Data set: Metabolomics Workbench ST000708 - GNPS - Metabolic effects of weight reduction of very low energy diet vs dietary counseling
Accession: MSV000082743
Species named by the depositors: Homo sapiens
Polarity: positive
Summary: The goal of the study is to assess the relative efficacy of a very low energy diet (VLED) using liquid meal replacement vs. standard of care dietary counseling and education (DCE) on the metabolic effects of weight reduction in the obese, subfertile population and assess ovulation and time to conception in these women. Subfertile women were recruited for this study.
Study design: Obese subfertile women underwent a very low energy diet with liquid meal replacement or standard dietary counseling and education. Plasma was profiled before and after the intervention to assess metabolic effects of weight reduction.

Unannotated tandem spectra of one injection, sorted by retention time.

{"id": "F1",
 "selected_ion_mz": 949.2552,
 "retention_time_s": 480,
 "mzs": [949.268,617.503,889.612,59.063,617.528,914.702,946.635,824.696,919.705,918.161],
 "intensities": [100,4,4,4,3,3,2,1,1,1]}

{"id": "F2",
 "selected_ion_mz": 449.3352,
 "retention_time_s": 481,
 "mzs": [449.338,59.063,420.318,311.171,350.350],
 "intensities": [100,57,8,4,1]}

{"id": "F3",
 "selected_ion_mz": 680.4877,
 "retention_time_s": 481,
 "mzs": [663.454,607.394,551.325,680.489,495.267,439.211,663.500,383.144],
 "intensities": [100,32,24,12,12,8,8,4]}

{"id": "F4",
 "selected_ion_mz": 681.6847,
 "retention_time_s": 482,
 "mzs": [664.459,681.691,608.389,88.113,576.573,552.335,496.266,608.413,594.589,495.272,439.207,621.428,648.453,558.556,440.206,551.317],
 "intensities": [100,62,22,21,14,13,12,7,7,3,3,3,3,2,2,2]}

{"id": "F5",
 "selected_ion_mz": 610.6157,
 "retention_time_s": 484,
 "mzs": [575.497,337.274,313.280,610.609,575.533,355.063,339.319,266.999,147.065,221.084],
 "intensities": [100,99,64,59,36,34,33,29,22,13]}

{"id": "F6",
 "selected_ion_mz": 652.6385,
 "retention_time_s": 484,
 "mzs": [355.287,379.288,575.506,617.549,547.465,435.348,407.310,463.375,617.521,263.239,491.402,519.449,339.292,353.274,381.306,603.541,463.397,519.423,337.283,634.627,635.546,409.332,650.511,465.394,177.173,407.327,88.115,553.576,245.235,337.266,173.121,163.155,239.231,519.486,378.698],
 "intensities": [100,78,61,35,23,22,21,18,16,15,15,13,13,12,11,10,9,8,8,7,6,6,5,5,4,4,4,4,3,3,3,3,2,2,2]}

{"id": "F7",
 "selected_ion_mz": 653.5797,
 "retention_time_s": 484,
 "mzs": [380.294,59.064,356.283,576.506,355.291,379.286,407.326,436.359,408.322,355.279,520.440,339.298,547.472,548.463,635.626,356.305,356.332,337.275,576.547,264.229,379.274,618.565,265.272,575.525,520.471,548.482,554.629,466.404],
 "intensities": [100,99,83,83,59,57,49,40,33,32,29,29,27,26,24,15,15,14,14,13,11,10,9,9,9,7,5,4]}

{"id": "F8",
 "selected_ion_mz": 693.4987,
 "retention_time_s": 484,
 "mzs": [693.495,633.472,321.209,377.237,295.194,576.576,573.455,236.235],
 "intensities": [100,70,44,13,11,3,2,2]}

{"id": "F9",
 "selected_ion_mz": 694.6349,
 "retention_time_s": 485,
 "mzs": [579.534,694.628,100.113,634.478,321.205,322.210,407.269],
 "intensities": [100,79,22,6,5,4,2]}

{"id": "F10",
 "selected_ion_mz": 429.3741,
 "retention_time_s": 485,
 "mzs": [429.378,165.093,383.338,163.114,411.373,177.094,173.096,219.134,373.337,229.161,189.131,179.091,175.109,161.135,139.077,215.141,88.114,57.082,401.345,205.127,247.170,214.138,205.112,166.177,119.094,71.090],
 "intensities": [100,23,9,9,8,8,7,5,5,4,4,3,3,3,3,3,2,2,2,2,1,1,1,1,1,1]}

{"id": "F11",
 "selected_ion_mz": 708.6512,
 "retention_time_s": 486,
 "mzs": [88.113,648.439,691.497,648.466,603.593,336.201,88.077,114.098,392.218,607.375,336.185],
 "intensities": [100,28,23,15,15,10,6,5,5,3,2]}

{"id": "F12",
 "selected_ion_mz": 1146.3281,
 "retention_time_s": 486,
 "mzs": [1146.324,355.069,1111.283,371.100,429.089,445.117,503.106,341.017,281.051,519.134,267.000,577.126,221.086,835.672,297.082,651.142,889.231,1095.246,207.031,835.169,593.165,295.107],
 "intensities": [100,14,13,13,12,10,4,3,3,2,1,1,1,1,1,1,1,1,1,1,1,1]}

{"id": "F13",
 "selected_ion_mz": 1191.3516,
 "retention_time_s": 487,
 "mzs": [1191.343,628.549,924.652,837.679,627.536,838.680,603.540,1156.778,59.061,654.615,1174.772],
 "intensities": [100,12,11,10,9,9,7,6,4,3,2]}

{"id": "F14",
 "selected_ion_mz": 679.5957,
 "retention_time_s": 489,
 "mzs": [679.593,382.299,59.065,369.358,602.523,382.317,380.284,379.296,602.508,381.305,384.316,381.279,381.328,379.283],
 "intensities": [100,12,10,9,6,6,6,3,3,3,2,2,2,2]}

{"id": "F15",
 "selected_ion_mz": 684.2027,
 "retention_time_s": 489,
 "mzs": [684.202,429.089,341.018,355.070,221.084,281.051,207.032,266.999,400.985,147.065,295.103,489.055,324.987,475.005,73.048,682.025,445.118,415.039],
 "intensities": [100,48,32,21,9,7,6,5,4,3,2,2,2,1,1,1,1,1]}

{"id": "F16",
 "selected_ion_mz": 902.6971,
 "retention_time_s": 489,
 "mzs": [902.694,815.698,184.073,843.616,867.708,719.621,844.681,613.487,842.619],
 "intensities": [100,15,12,4,1,1,1,1,1]}

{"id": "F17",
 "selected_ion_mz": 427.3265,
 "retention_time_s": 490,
 "mzs": [427.328,418.321,162.949,264.267,222.023,185.113,376.393,118.922,86.095,136.933,323.031,104.103,184.073,149.134,326.148,79.056],
 "intensities": [100,29,18,14,7,6,4,4,3,3,2,2,1,1,1,1]}

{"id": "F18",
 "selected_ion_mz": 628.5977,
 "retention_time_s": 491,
 "mzs": [628.602,262.253,264.268,593.559,593.529,610.596,610.566,329.285,280.261,611.552,282.283,328.286,341.287,250.256,340.291,593.508,252.263,327.291,598.583,411.346],
 "intensities": [100,14,13,5,4,3,2,2,2,2,2,1,1,1,1,1,1,1,1,1]}

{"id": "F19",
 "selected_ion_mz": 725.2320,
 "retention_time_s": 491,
 "mzs": [725.236,643.523,59.063,335.129,641.459],
 "intensities": [100,41,14,3,2]}

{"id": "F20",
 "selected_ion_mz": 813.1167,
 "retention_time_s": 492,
 "mzs": [184.072,184.089,632.640,634.640,633.643],
 "intensities": [100,62,40,32,24]}

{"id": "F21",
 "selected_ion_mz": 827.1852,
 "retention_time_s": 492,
 "mzs": [816.702,827.183,815.694,184.073,778.608,654.613,779.625,816.748,655.606,779.593,817.706,654.595,797.678,815.752,614.611,655.626,797.647,780.614,185.075,656.616,654.648,815.772,655.657],
 "intensities": [100,97,92,47,42,17,14,12,12,12,10,7,7,5,5,5,5,5,4,3,3,3,3]}

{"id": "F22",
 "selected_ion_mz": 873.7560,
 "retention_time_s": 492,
 "mzs": [815.705,184.073,654.618,873.768,778.616,786.615,837.664,815.759,814.607,837.709,814.585,810.672,774.664,574.469],
 "intensities": [100,30,23,18,13,8,7,7,5,4,4,2,2,2]}

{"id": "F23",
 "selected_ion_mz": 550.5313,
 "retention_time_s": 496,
 "mzs": [477.423,421.359,420.354,476.421,149.060,150.063,167.070,533.487,107.050,168.074,108.053,151.065,419.348,169.078,163.112,206.126,220.178,219.171,205.119],
 "intensities": [100,69,34,31,30,20,17,17,17,11,8,6,5,4,4,3,3,3,2]}

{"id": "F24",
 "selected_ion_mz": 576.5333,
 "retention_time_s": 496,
 "mzs": [576.537,559.381,447.261,559.456,541.488,303.229,102.133,133.078,233.192,475.422,81.073],
 "intensities": [100,13,9,3,3,2,2,1,1,1,1]}

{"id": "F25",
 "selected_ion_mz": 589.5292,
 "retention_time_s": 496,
 "mzs": [589.535,59.063,221.110,221.128,572.411,345.371,59.088],
 "intensities": [100,37,3,3,3,2,1]}

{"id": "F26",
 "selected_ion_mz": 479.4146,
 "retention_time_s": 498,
 "mzs": [88.114,89.116],
 "intensities": [100,29]}

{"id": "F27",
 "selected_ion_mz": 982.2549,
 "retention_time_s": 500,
 "mzs": [982.256,355.070,371.102,445.119,429.090,341.019,281.051,519.134,266.999,297.082,223.064,503.106,207.031,595.144,521.113],
 "intensities": [100,20,19,14,8,5,5,3,3,2,1,1,1,1,1]}

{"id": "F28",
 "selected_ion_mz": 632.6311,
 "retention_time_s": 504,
 "mzs": [632.633,264.266,614.629,252.267,282.278,368.382,282.298,602.626,614.594],
 "intensities": [100,44,10,5,4,1,1,1,1]}

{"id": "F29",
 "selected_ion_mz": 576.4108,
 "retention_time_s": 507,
 "mzs": [576.407,559.385,321.256,102.130,177.114,405.363,147.081,559.364,233.187,175.167,321.232,107.084,133.087,535.472,102.124],
 "intensities": [100,10,6,5,4,3,2,2,2,2,1,1,1,1,1]}

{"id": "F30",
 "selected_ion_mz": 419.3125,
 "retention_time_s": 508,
 "mzs": [149.023,298.952,71.087,85.105,293.178,402.344,89.116,167.032,57.072,336.178],
 "intensities": [100,33,27,21,20,17,11,7,7,5]}
